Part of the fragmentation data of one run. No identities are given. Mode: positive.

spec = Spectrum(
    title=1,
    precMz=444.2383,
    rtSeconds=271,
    peak_list={315.1672: 100, 202.0847: 77, 148.0726: 28, 130.0650: 17, 327.1712: 15, 442.3647: 14, 190.0856: 12, 316.1764: 12, 319.1413: 10, 203.0914: 7, 229.1186: 7, 181.1176: 6, 425.2700: 6, 282.1119: 6, 233.1558: 5, 309.1862: 5, 305.1914: 5, 311.2039: 4, 316.1304: 4, 201.1230: 4, 253.2028: 4, 199.1437: 4, 133.0687: 4, 227.1389: 4, 107.0840: 4, 133.0957: 4, 285.1936: 4, 95.0841: 4}
)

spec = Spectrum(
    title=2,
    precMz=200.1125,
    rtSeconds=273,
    peak_list={109.0509: 100, 106.0640: 13, 108.0444: 12, 107.0683: 8, 198.0932: 8, 110.0547: 7, 185.0819: 6, 184.0763: 5, 165.0705: 5, 154.0598: 4, 155.0823: 4, 183.0843: 3, 106.0441: 3, 130.0668: 3, 167.0728: 2}
)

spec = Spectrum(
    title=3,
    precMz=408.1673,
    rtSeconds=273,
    peak_list={263.0816: 100, 281.0935: 23, 264.0849: 17, 309.0924: 14, 282.0930: 7, 206.0829: 6, 235.0878: 5, 291.0784: 5, 339.2205: 4, 357.2280: 3, 263.0378: 2, 310.0903: 2, 207.0916: 2, 126.0935: 2, 290.0894: 2, 107.0861: 2, 110.0709: 2, 281.0463: 2}
)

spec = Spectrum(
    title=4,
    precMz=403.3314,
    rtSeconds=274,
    peak_list={385.3102: 100, 213.1639: 69, 161.1308: 64, 145.1006: 61, 253.1956: 60, 187.1463: 49, 171.1158: 47, 159.1155: 46, 227.1787: 44, 95.0844: 43, 215.1781: 40, 173.1316: 39, 281.2280: 39, 119.0846: 38, 183.1167: 36, 401.3618: 35, 239.1761: 34, 241.1925: 33, 367.2992: 33, 107.0841: 32, 199.1465: 32, 254.2032: 32, 143.0832: 32, 133.1010: 29, 175.1502: 29, 386.3128: 28, 121.0999: 28, 255.2082: 26}
)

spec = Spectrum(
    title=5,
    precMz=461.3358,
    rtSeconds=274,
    peak_list={408.2188: 100, 426.2247: 59, 229.1613: 55, 225.1598: 53, 191.1025: 53, 161.1317: 47, 380.2211: 46, 123.0834: 43, 204.1074: 39, 251.1863: 38, 150.1284: 37, 165.1010: 37, 175.1199: 36, 159.1147: 36, 458.3177: 36, 202.0985: 35, 130.0625: 35, 162.0932: 35, 367.3290: 34, 135.1171: 34, 253.2016: 34}
)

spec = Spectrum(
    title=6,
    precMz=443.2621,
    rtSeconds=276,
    peak_list={137.0695: 100, 270.1108: 38, 426.2319: 23, 287.1433: 22, 319.1871: 17, 288.1225: 16, 203.1082: 16, 108.0419: 14, 408.2206: 11, 165.0878: 11, 285.1216: 10, 227.1436: 9, 125.0713: 9, 242.1187: 8, 197.1316: 8, 286.1018: 8, 341.2381: 7, 357.1996: 7, 266.2840: 7, 151.0750: 7, 177.0870: 6, 217.1228: 6, 138.0732: 6, 289.1244: 6, 189.0889: 6, 283.1698: 6, 107.0836: 6, 171.1219: 5}
)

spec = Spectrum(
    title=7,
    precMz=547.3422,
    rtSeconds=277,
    peak_list={422.2438: 100, 255.1489: 34, 423.2460: 27, 256.1529: 6, 424.2501: 3, 271.1445: 3, 362.2250: 2}
)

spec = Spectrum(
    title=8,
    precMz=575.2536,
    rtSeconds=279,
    peak_list={450.1553: 100, 330.0984: 58, 451.1628: 15, 331.0951: 13, 452.1586: 8, 126.0918: 5, 312.0898: 5, 202.0904: 5, 295.1031: 5, 147.0422: 4, 148.0749: 4, 304.1118: 4, 119.0854: 4, 450.0954: 4, 180.1036: 3, 572.0317: 3, 261.1104: 3, 285.1241: 3, 514.3643: 3, 281.9549: 3, 285.0630: 3, 546.3247: 3, 288.0895: 3, 327.2013: 3, 201.1381: 2}
)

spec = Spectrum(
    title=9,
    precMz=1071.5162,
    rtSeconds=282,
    peak_list={155.0663: 100, 205.1152: 76, 622.0438: 74, 141.0563: 50, 145.0460: 44, 167.0360: 43, 432.3161: 42, 201.0672: 42, 583.9711: 40, 646.7167: 40}
)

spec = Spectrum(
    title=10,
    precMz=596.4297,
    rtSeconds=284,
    peak_list={306.1559: 100, 304.1393: 47, 144.1018: 25, 137.1323: 16, 95.0841: 10, 305.1495: 9, 84.0817: 9, 149.1325: 8, 307.1584: 8, 288.1463: 7, 107.0856: 6, 109.1018: 4, 121.1038: 4, 291.2678: 4, 247.1337: 3, 111.1144: 3, 163.1445: 3, 91.0543: 3, 138.1335: 3, 471.2538: 3, 120.0930: 2, 93.0644: 2, 123.1134: 2, 308.1612: 2, 123.0605: 2}
)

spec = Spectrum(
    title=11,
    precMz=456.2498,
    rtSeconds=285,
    peak_list={303.1957: 100, 149.0950: 32, 187.1114: 29, 165.0898: 28, 304.2000: 24, 285.1854: 24, 159.0798: 21, 147.0783: 19, 161.0927: 17, 257.1876: 12, 175.1122: 9, 189.1278: 7, 205.1194: 6, 133.1007: 6, 135.0808: 6, 119.0841: 6, 280.3023: 6, 173.0961: 6, 109.1011: 6, 286.1919: 4, 162.0912: 4, 268.1724: 3, 188.1109: 3, 151.1096: 3, 166.0928: 3, 99.0790: 3, 229.1615: 3, 267.1759: 3}
)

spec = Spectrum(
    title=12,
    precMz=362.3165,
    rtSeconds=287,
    peak_list={270.2420: 100, 91.0509: 37, 271.2429: 11, 119.0843: 6, 165.0080: 6, 337.2026: 5, 339.2148: 5, 224.1026: 5, 357.2306: 5, 121.1041: 4, 92.0568: 4, 136.0705: 4, 272.2587: 4, 84.0411: 4, 245.1469: 4}
)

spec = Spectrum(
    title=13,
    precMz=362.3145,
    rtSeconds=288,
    peak_list={270.2427: 100, 91.0541: 40, 339.2265: 11, 271.2487: 8, 339.1988: 4, 259.0649: 4, 84.0794: 4, 228.1253: 4, 158.0987: 4, 301.1429: 4, 145.0494: 4}
)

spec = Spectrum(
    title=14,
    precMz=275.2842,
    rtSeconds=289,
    peak_list={256.2618: 100, 106.0847: 39, 257.2647: 28, 230.2496: 26, 88.0736: 13, 149.0964: 8, 102.0887: 8, 93.0709: 5, 124.0065: 5, 217.9225: 5}
)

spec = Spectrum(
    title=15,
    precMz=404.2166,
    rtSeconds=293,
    peak_list={105.0684: 100, 121.0642: 52, 106.0738: 12, 93.0677: 11, 119.0541: 10, 175.1500: 9, 103.0525: 8, 157.0966: 6, 131.0812: 6, 221.0338: 6, 147.0652: 5, 204.1128: 5, 117.0393: 5, 169.9517: 5, 147.1111: 5, 203.0273: 5, 267.1267: 5, 357.2339: 5, 230.9632: 5, 254.1106: 5, 149.1272: 4, 161.1317: 4, 151.9839: 4, 171.1128: 4, 189.1665: 4, 282.1412: 4, 122.0699: 4, 124.0866: 4}
)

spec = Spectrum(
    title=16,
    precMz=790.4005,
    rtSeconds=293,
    peak_list={409.1608: 100, 105.0684: 60, 267.1209: 39, 387.1812: 36, 121.0670: 20, 410.1682: 12, 388.1824: 12, 129.0578: 10, 106.0737: 10, 268.1255: 9, 93.0702: 7, 404.2420: 4, 147.0645: 4, 405.1931: 4, 137.0649: 4, 411.1622: 3, 413.3079: 3, 122.0715: 3, 199.1033: 3, 405.2317: 3, 404.2102: 3}
)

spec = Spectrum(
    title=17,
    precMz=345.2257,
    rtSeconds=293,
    peak_list={285.1967: 100, 284.2001: 45, 146.0590: 28, 219.0775: 22, 184.0757: 20, 286.1981: 18, 216.0671: 18, 147.0548: 17, 161.0715: 14, 185.0746: 13, 187.0863: 13, 206.0690: 11, 205.0596: 10, 170.0616: 9, 162.0553: 9, 172.0367: 8, 199.0870: 7, 207.0785: 7, 200.0935: 7, 240.2313: 6, 172.0749: 6, 201.0639: 6, 299.2119: 5, 118.0627: 4, 145.0493: 4, 175.0916: 4, 160.0630: 4, 186.0770: 4}
)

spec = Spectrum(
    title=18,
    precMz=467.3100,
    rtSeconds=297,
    peak_list={365.2694: 100, 389.2705: 68, 107.0868: 62, 407.2835: 37, 381.3213: 33, 281.2297: 31, 292.3000: 30, 135.1169: 30, 161.1283: 30, 193.1177: 29, 283.2383: 29, 215.1825: 29, 399.3353: 26, 255.2164: 25, 194.1229: 24, 145.1011: 24, 159.1152: 24, 107.0522: 22, 123.1159: 22, 173.1328: 22, 147.1122: 22, 185.1325: 22, 180.0653: 21, 311.1583: 21, 187.1110: 21, 93.0712: 21, 397.3092: 21, 447.2762: 20}
)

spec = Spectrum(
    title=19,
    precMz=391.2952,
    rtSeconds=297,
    peak_list={215.1799: 100, 327.2660: 43, 201.1620: 41, 159.1165: 33, 355.2622: 30, 265.1309: 30, 161.1319: 30, 337.2538: 29, 173.1326: 28, 199.1482: 27, 213.1657: 24, 187.1478: 21, 121.1012: 21, 185.1351: 20, 147.1146: 18, 243.1758: 17, 119.0805: 16, 216.1841: 16, 309.2611: 16, 145.1021: 16, 261.1831: 16, 131.0840: 15, 133.1017: 14, 163.1483: 13, 105.0703: 13, 227.1421: 12, 183.1172: 11, 266.1343: 11}
)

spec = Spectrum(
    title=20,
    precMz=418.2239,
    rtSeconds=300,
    peak_list={130.0643: 100, 289.1548: 67, 229.1330: 44, 301.1545: 26, 290.1582: 9, 131.0680: 8, 302.1578: 7, 230.1396: 5, 152.0721: 5, 271.1476: 4, 273.1591: 4, 253.1989: 4, 285.1263: 3, 261.1633: 3, 263.0826: 3, 134.0612: 3, 188.1111: 3, 227.1137: 3, 110.0589: 3, 147.1172: 3, 243.1482: 3, 260.1200: 3, 241.1289: 2, 174.0930: 2, 295.1421: 2, 244.1334: 2, 216.1316: 2, 105.0679: 2}
)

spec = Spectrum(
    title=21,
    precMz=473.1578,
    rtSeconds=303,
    peak_list={361.1380: 100, 159.1134: 50, 147.1132: 46, 157.1045: 45, 445.1288: 45, 86.0578: 41, 107.0832: 39, 189.1640: 35, 203.1741: 34, 253.1959: 32, 165.0959: 32, 339.1552: 29, 125.0963: 28, 215.0234: 27, 359.2119: 26, 257.2232: 24, 353.2546: 24, 347.1504: 23}
)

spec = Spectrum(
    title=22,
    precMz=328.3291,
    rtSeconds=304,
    peak_list={188.1630: 100, 186.2186: 65, 170.1531: 41, 189.1691: 26, 186.1508: 17, 175.0766: 16, 224.1520: 16, 133.1003: 13, 123.0397: 12, 143.0423: 11, 213.0904: 11, 187.2284: 11, 147.0389: 10, 91.0550: 10, 209.0902: 9, 299.2064: 8, 131.0849: 8, 188.1354: 8}
)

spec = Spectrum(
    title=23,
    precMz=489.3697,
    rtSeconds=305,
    peak_list={205.1586: 100, 189.1634: 76, 201.1641: 56, 219.1745: 40, 407.3307: 39, 187.1479: 31, 175.1468: 26, 203.1811: 22, 177.1638: 20, 206.1587: 14, 135.1169: 14, 207.1723: 14, 147.1160: 14, 121.0997: 13, 202.1679: 13, 191.1799: 13, 133.0992: 12, 408.3319: 12, 425.3464: 12, 199.1496: 12, 173.1322: 11, 163.1474: 11, 145.1012: 11, 159.1178: 10, 107.0851: 10, 163.1125: 10, 185.1318: 10, 215.1797: 10}
)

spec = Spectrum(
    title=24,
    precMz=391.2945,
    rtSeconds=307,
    peak_list={309.2560: 100, 215.1789: 93, 355.2610: 79, 147.1165: 76, 161.1315: 75, 201.1632: 70, 199.1463: 65, 327.2680: 65, 337.2513: 50, 187.1468: 45, 213.1637: 44, 145.1015: 43, 107.0848: 34, 135.1162: 34, 159.1155: 33, 175.1490: 28, 119.0843: 26, 216.1804: 24, 211.1469: 24, 373.2715: 24, 173.1312: 24, 133.1021: 23, 227.1804: 23, 149.1310: 23, 157.1001: 22, 171.1151: 20, 185.1318: 20, 245.1532: 20}
)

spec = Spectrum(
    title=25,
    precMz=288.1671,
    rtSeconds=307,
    peak_list={135.0432: 100, 138.0905: 26, 136.0485: 11, 111.0430: 3, 104.0517: 3, 151.0789: 3, 256.1343: 3, 123.0815: 3, 161.0447: 2, 199.0847: 2, 281.9111: 2}
)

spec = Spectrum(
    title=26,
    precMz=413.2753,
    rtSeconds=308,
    peak_list={271.2301: 100, 285.1852: 60, 395.2941: 38, 397.3117: 35, 175.1069: 34, 201.1685: 31, 171.1168: 30, 143.0889: 28, 109.0995: 28, 159.1166: 27, 299.2404: 24, 173.0928: 23, 273.2273: 22, 294.2408: 22, 131.0843: 22, 286.1954: 22, 234.2295: 21, 145.0980: 20, 209.1424: 19, 379.2997: 18, 105.0652: 18, 199.1061: 18, 107.0855: 18, 267.1727: 17, 135.1146: 17, 187.1479: 17, 217.1974: 16, 253.1954: 16}
)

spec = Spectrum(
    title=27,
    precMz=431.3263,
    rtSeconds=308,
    peak_list={271.2066: 100, 253.1952: 62, 289.2144: 35, 147.1176: 20, 159.1163: 20, 272.2088: 20, 173.1315: 17, 175.1103: 16, 143.0869: 14, 157.0999: 12, 171.1175: 12, 254.1993: 11, 161.1316: 11, 255.2099: 11, 211.1480: 11, 135.1176: 10, 281.2257: 10, 290.2207: 9, 187.1471: 9, 107.0834: 9, 189.1255: 9, 163.1095: 8, 133.0995: 8, 145.0990: 8, 225.1637: 8, 197.1337: 7, 273.2207: 7, 105.0668: 7}
)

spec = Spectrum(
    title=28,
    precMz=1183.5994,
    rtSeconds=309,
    peak_list={433.3307: 100, 163.0598: 42, 415.3216: 39, 155.0706: 27, 416.3228: 22, 595.3904: 22, 295.1019: 21, 434.3337: 19, 145.0490: 16, 289.2139: 16, 127.0373: 13, 471.3073: 12, 241.0712: 11, 290.2224: 10, 325.1190: 9, 260.0847: 9, 271.1945: 9, 413.3060: 8, 133.0511: 7, 97.0610: 6, 597.3940: 6, 433.2429: 6, 674.4042: 6, 115.0372: 6, 223.0642: 6, 217.0840: 6, 451.2563: 6, 115.0767: 6}
)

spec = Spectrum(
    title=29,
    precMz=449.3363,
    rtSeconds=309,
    peak_list={271.2053: 100, 253.1945: 49, 289.2173: 45, 160.0751: 24, 272.2079: 20, 173.1332: 14, 125.0960: 9, 133.1006: 9, 159.1156: 8, 269.1885: 8, 290.2192: 7, 147.1158: 7, 413.3098: 7, 175.1127: 7, 145.1011: 6, 255.2077: 6, 251.1843: 6, 171.1175: 6, 289.1574: 6, 273.2161: 6, 254.2002: 6, 414.2997: 6, 95.0842: 5, 117.0684: 5, 287.1986: 5, 211.1441: 5, 161.0844: 5, 197.1352: 5}
)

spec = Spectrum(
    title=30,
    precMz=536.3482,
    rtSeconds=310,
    peak_list={184.0722: 100, 104.1058: 17, 495.3103: 12, 533.3525: 10, 185.0733: 9, 536.3519: 7, 534.3810: 7, 124.9974: 5, 533.3096: 5, 521.3370: 5, 519.3000: 5, 520.3284: 5, 351.3073: 5, 534.3271: 5, 534.2701: 4, 105.0692: 4, 258.1100: 4, 130.0513: 3, 496.3066: 3, 249.0842: 3, 296.1197: 3, 203.1120: 3, 207.0031: 3, 147.1164: 3, 186.1495: 3, 350.3108: 3, 519.3717: 3}
)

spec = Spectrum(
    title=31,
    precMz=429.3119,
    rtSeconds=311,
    peak_list={133.0649: 100, 413.3018: 14, 271.2054: 12, 105.0696: 11, 145.1021: 10, 171.1195: 9, 255.2107: 8, 315.2310: 8, 227.1791: 7, 109.0997: 7, 107.0846: 6, 297.2192: 6, 279.2105: 6, 183.1156: 6, 254.2017: 6, 411.2990: 5, 159.1201: 5, 229.1565: 5, 173.1351: 5, 143.0841: 5, 147.1141: 5, 135.1150: 5, 185.1316: 5, 95.0847: 5, 215.1848: 4, 161.1326: 4, 367.3007: 4, 253.1938: 4}
)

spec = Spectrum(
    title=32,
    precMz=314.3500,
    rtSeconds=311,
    peak_list={186.2213: 100, 174.1867: 98, 175.1857: 31, 172.1693: 28, 187.2082: 20, 179.0628: 19, 156.1763: 19, 108.0850: 16, 174.0746: 15, 262.2508: 14, 107.0462: 14, 222.1156: 14, 174.1632: 14, 300.0684: 13, 91.0518: 13, 107.0839: 13}
)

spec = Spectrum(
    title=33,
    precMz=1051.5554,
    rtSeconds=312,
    peak_list={433.3312: 100, 415.3201: 87, 289.2156: 44, 145.0475: 37, 163.0603: 37, 434.3347: 28, 295.1037: 26, 416.3260: 17, 271.2052: 16, 325.1110: 16, 115.0372: 13, 127.0390: 13, 133.0496: 13, 259.0782: 7, 164.0627: 7, 97.0271: 6, 290.2208: 6, 595.3852: 6, 397.3102: 5, 301.2570: 5, 431.3144: 4, 296.1052: 4, 435.3439: 4, 223.0576: 4, 253.1949: 4, 417.3300: 4, 99.0420: 3, 155.0685: 3}
)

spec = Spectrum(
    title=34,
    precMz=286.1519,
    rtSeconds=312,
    peak_list={201.0544: 100, 135.0437: 21, 171.0437: 20, 143.0486: 17, 115.0532: 17, 202.0581: 16, 173.0586: 10, 159.0446: 7, 172.0445: 3, 136.0468: 3}
)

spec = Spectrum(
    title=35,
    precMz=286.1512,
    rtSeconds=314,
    peak_list={201.0544: 100, 135.0431: 25, 115.0532: 23, 143.0482: 22, 171.0436: 22, 202.0577: 14, 173.0590: 9, 159.0433: 5, 151.0981: 3, 144.0521: 3, 172.0476: 2, 136.0467: 2, 116.0560: 2}
)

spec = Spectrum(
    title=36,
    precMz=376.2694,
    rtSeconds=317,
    peak_list={302.1867: 100, 292.2015: 85, 209.1286: 68, 293.1873: 53, 275.1755: 34, 218.1287: 33, 208.1443: 17, 303.1887: 16, 219.1114: 11, 125.0696: 10, 126.0535: 8, 210.1137: 7, 294.1924: 7, 305.2946: 6, 358.2498: 5, 191.1167: 5, 276.1773: 4, 343.2200: 4, 274.1880: 3, 359.2503: 3, 192.1133: 2, 259.1690: 2, 260.1461: 2, 332.3057: 2, 357.2837: 2}
)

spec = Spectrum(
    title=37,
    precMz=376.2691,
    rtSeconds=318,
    peak_list={302.1865: 100, 292.2021: 92, 209.1287: 75, 293.1883: 50, 275.1760: 33, 218.1287: 29, 303.1912: 17, 208.1437: 15, 126.0531: 11, 125.0702: 10, 210.1286: 9, 219.1156: 9, 191.1180: 6, 274.1876: 6, 147.1170: 6, 357.2743: 5, 294.1889: 5, 358.2461: 5, 276.1794: 5, 343.2242: 5, 358.2793: 4, 261.1860: 4, 215.1798: 4, 159.1171: 3, 260.1559: 3, 133.1003: 3, 175.1481: 3, 161.1333: 2}
)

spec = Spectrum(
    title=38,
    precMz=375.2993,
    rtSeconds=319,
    peak_list={302.1896: 100, 209.1298: 82, 292.2031: 66, 357.2748: 43, 293.1899: 41, 201.1621: 33, 275.1745: 32, 175.1495: 32, 161.1306: 30, 135.1167: 29, 218.1289: 26, 105.0714: 23, 149.1314: 21, 147.1180: 21, 261.1884: 20, 187.1430: 20, 107.0840: 17, 109.1004: 16, 208.1435: 16, 358.2856: 15, 163.1485: 14, 119.0851: 13, 121.0993: 12, 210.1361: 12, 145.0991: 12, 125.0727: 12, 195.1397: 11, 123.1165: 11}
)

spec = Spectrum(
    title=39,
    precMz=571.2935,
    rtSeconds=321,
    peak_list={286.1436: 100, 201.0538: 59, 287.1480: 19, 202.0606: 8, 135.0464: 7, 171.0439: 3, 288.1427: 3}
)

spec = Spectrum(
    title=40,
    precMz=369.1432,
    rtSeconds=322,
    peak_list={177.0541: 100, 145.0279: 65, 253.0848: 22, 161.0602: 18, 285.1126: 16, 225.0927: 13, 117.0323: 11, 149.0594: 9, 178.0593: 9, 136.0530: 8, 146.0338: 6, 221.0589: 6, 151.0773: 5, 219.0660: 5, 254.0937: 5, 137.0622: 4, 175.0767: 4, 134.0348: 4, 286.1147: 3, 193.0631: 3, 270.0889: 2}
)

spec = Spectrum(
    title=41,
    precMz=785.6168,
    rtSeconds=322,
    peak_list={357.2784: 100, 358.2789: 27, 339.2691: 21, 415.2845: 21, 391.1152: 19, 416.2891: 9, 392.1198: 6, 135.1154: 5, 375.2893: 5, 161.1325: 5, 195.1370: 5, 321.2575: 5, 247.1706: 4, 221.1586: 4, 359.2857: 4, 340.2738: 4, 237.1857: 3, 308.1272: 3, 149.1342: 3, 215.1820: 2, 275.1990: 2, 376.2971: 2, 223.1684: 2, 263.2037: 2}
)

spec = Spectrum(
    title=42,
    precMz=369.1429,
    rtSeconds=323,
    peak_list={177.0542: 100, 145.0278: 73, 253.0860: 23, 161.0596: 19, 285.1123: 15, 117.0324: 14, 149.0590: 11, 146.0322: 11, 178.0577: 11, 225.0901: 10, 136.0513: 7, 137.0590: 6, 254.0919: 5, 221.0603: 5, 151.0744: 4, 219.0640: 4, 286.1132: 3, 175.0753: 3, 162.0626: 3, 134.0369: 2, 238.0664: 2, 193.0642: 2}
)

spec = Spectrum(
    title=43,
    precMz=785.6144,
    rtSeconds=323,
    peak_list={357.2797: 100, 415.2820: 54, 391.1218: 28, 358.2852: 20, 339.2688: 19, 416.2836: 18, 392.1160: 9, 321.2609: 8, 207.1393: 8, 147.1127: 7, 161.1323: 6, 375.2988: 6, 261.1823: 5, 357.2212: 5, 340.2716: 5, 221.1574: 5, 107.0852: 4, 606.4047: 4, 184.0688: 4, 359.2880: 4, 217.1982: 4, 353.1248: 4, 225.1649: 3, 247.1674: 3, 193.1613: 3, 769.4312: 3, 765.4247: 3, 324.2091: 3}
)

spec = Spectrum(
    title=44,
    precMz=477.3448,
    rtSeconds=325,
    peak_list={141.0658: 100, 417.3063: 11, 475.3032: 10, 142.0699: 7, 418.3242: 5, 165.0962: 5, 133.0992: 4, 95.0553: 4, 189.1263: 4, 151.0785: 3, 131.0841: 3, 175.1122: 3, 118.0489: 3, 161.1301: 3, 205.1312: 3, 147.1146: 3, 149.0979: 2, 166.0870: 2, 134.0757: 2, 96.0674: 2, 109.1016: 2}
)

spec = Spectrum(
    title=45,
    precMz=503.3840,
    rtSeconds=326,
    peak_list={465.2536: 100, 447.2404: 79, 501.3342: 34, 105.0678: 34, 429.2322: 34, 218.0888: 29, 145.0957: 26, 180.0641: 26, 466.2470: 25, 255.1826: 24, 209.0949: 24, 119.0681: 23, 204.0964: 23, 458.1659: 22, 341.1781: 22, 350.2381: 22, 361.2085: 21}
)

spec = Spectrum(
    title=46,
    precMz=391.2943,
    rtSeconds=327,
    peak_list={309.2577: 100, 145.1002: 67, 355.2628: 49, 199.1481: 30, 215.1795: 29, 213.1635: 27, 201.1635: 23, 149.1317: 23, 337.2540: 22, 310.2608: 21, 147.1165: 18, 227.1792: 15, 159.1158: 14, 161.1320: 13, 356.2666: 12, 319.2423: 11, 107.0845: 11, 187.1481: 10, 133.1003: 10, 173.1318: 10, 245.1535: 9, 227.1435: 9, 171.1168: 9, 185.1320: 9, 146.1039: 8, 121.1002: 8, 105.0691: 8, 119.0842: 7}
)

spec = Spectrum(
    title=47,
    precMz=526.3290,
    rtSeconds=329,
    peak_list={309.2572: 100, 355.2622: 99, 147.1151: 81, 215.1814: 80, 327.2674: 72, 161.1332: 62, 201.1635: 53, 213.1638: 52, 337.2542: 50, 229.1586: 46, 121.1010: 40, 236.0957: 40, 135.1175: 40, 159.1168: 37, 136.0381: 37, 145.0992: 37, 218.0817: 36, 173.1304: 33, 339.2673: 33, 119.0845: 32, 492.3047: 27, 107.0861: 27, 133.1002: 27, 149.1306: 26, 187.1465: 25, 225.1635: 25, 319.2424: 25, 216.1810: 24}
)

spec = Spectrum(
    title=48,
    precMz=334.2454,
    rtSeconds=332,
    peak_list={123.0418: 100, 224.2030: 31, 86.0934: 27, 105.0669: 26, 112.0747: 19, 222.2230: 17, 147.1084: 17, 140.1104: 15, 200.0551: 14, 84.0825: 14, 247.0019: 14, 163.0730: 13, 163.0276: 12, 314.2241: 12, 283.1562: 12, 133.0209: 12}
)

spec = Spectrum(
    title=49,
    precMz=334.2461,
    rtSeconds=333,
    peak_list={123.0436: 100, 86.0949: 35, 112.0740: 15, 224.2027: 12, 137.0585: 9, 124.0460: 7, 149.0558: 6, 163.0718: 6, 107.0406: 4, 154.1264: 4, 119.0839: 4, 314.2080: 4, 109.0596: 3, 210.1898: 3, 140.1013: 3, 87.1003: 3, 95.0855: 3, 172.1097: 3, 150.0994: 3}
)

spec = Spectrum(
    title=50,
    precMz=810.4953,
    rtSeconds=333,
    peak_list={354.1195: 100, 196.0972: 50, 372.1290: 20, 355.1203: 20, 205.1942: 14, 247.1687: 11, 178.0862: 8, 439.3602: 7, 261.1840: 7, 217.2022: 6, 203.1791: 6, 393.3448: 6, 189.1588: 5, 377.2605: 5, 95.0840: 4, 180.0978: 4, 191.1786: 4, 163.1457: 4, 373.1351: 4, 354.0584: 4, 375.2459: 4, 235.1739: 3, 149.0946: 3, 85.0246: 3, 119.0846: 3, 379.2803: 3, 204.1853: 3, 356.1318: 3}
)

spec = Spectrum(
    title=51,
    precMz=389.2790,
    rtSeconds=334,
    peak_list={147.1163: 100, 325.2528: 73, 145.1013: 43, 213.1641: 36, 199.1460: 32, 307.2393: 31, 197.1318: 27, 133.0993: 22, 159.1158: 21, 211.1480: 19, 148.1192: 18, 185.1333: 17, 161.1329: 16, 105.0695: 16, 335.2378: 15, 353.2500: 15, 326.2542: 15, 171.1142: 13, 215.1774: 12, 371.2615: 12, 183.1139: 11, 243.1388: 11, 107.0850: 11, 143.0851: 11, 169.1018: 11, 229.1589: 10, 187.1481: 9, 157.1000: 9}
)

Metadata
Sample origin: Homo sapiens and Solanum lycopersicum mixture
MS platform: maXis
Material: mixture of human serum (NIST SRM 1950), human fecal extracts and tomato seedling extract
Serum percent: 0
Extract: 70/30 methanol/water, SPE Oasis HLB
Title: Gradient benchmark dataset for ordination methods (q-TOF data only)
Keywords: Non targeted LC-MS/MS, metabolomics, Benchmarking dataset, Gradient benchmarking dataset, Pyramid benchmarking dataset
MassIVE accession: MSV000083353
